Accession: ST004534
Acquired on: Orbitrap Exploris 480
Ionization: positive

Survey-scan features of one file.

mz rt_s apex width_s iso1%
858.593 117 3.1e5 9 -
879.555 117 2.9e5 9 -
859.409 117 4.3e5 9 -
873.380 117 2.9e5 9 -
896.236 117 2.5e5 8 -
891.391 117 2.1e5 9 -
853.332 117 2.0e5 9 -
860.720 118 3.9e5 9 -
852.634 118 3.9e5 8 -
863.664 118 3.0e5 9 -
861.617 118 2.6e5 9 -
855.588 119 3.8e5 9 68
860.367 119 3.2e5 9 -
898.734 120 7.7e5 9 -
853.010 120 3.3e5 9 -
853.556 120 2.8e5 6 -
874.003 120 2.5e5 9 -
868.983 120 2.2e5 9 -
889.583 120 4.6e5 9 -
887.738 120 3.4e5 9 -
893.573 120 2.7e5 9 -
858.104 121 4.6e5 9 -
888.029 121 2.2e5 9 -
897.582 121 2.0e5 3 -
900.758 126 2.0e5 5 -
941.705 129 2.8e5 6 -
963.578 138 1.9e6 6 -
1017.948 143 3.2e5 9 -
1040.637 143 2.9e5 9 -
1033.917 143 2.5e5 9 -
1038.621 143 2.1e5 9 -
1026.891 144 2.4e5 9 57
1020.957 145 3.0e5 9 22
1039.931 145 2.6e5 9 -
1012.610 146 2.7e5 9 44
1010.917 146 2.7e5 9 73
1011.609 146 2.6e5 9 -
1036.927 146 2.1e5 9 -
1045.578 147 3.9e5 9 48
1042.938 147 2.8e5 9 -
1030.373 147 2.8e5 9 41
1036.772 147 2.4e5 9 88
1043.743 149 3.1e6 9 68
1001.851 149 2.7e5 9 71
1042.866 149 2.1e5 9 -
1003.603 149 4.2e5 9 68
1008.739 149 3.0e5 9 73
1009.377 149 2.9e5 9 49
1035.845 149 2.1e5 9 -
1015.712 150 3.6e6 9 68
1022.767 150 4.7e5 9 82
1030.887 151 3.7e5 9 -
1005.871 151 2.0e5 9 -
1070.861 154 2.0e5 9 -
1059.995 154 2.6e5 9 -
1062.999 154 2.1e5 9 -
1075.715 156 8.6e5 9 68
1074.448 157 3.2e5 9 54
1080.801 157 2.9e5 9 -
1072.416 158 3.3e5 9 -
1055.745 158 3.3e5 9 69
1063.697 158 2.1e5 9 -
1093.565 159 1.0e6 9 -
1098.546 159 4.3e5 9 -
1083.619 159 2.3e5 9 -
1057.713 159 2.2e5 9 -
1052.765 159 2.2e5 9 -
1073.026 159 3.1e5 9 42
1060.687 161 2.5e6 9 -
1087.619 161 5.2e5 9 48
1058.590 161 3.7e5 9 -
1093.092 161 3.0e5 9 31
1052.962 161 2.4e5 9 55
1066.550 161 2.2e5 9 -
1095.010 161 2.0e5 9 -
1132.624 163 3.9e5 9 -
1104.602 164 5.6e5 9 -
1103.608 164 4.2e5 9 -
1115.075 164 2.7e5 9 30
1102.534 165 3.1e5 9 60
1128.583 169 9.2e5 9 -
1105.603 169 3.1e5 9 27
1111.654 169 1.8e6 9 59
1133.633 169 6.6e5 9 -
1100.620 169 2.9e5 9 -
1146.581 169 2.6e5 9 47
1122.600 170 1.9e6 9 30
1144.579 170 4.9e5 9 -
1137.567 170 2.6e5 9 -
1105.752 170 2.3e5 9 -
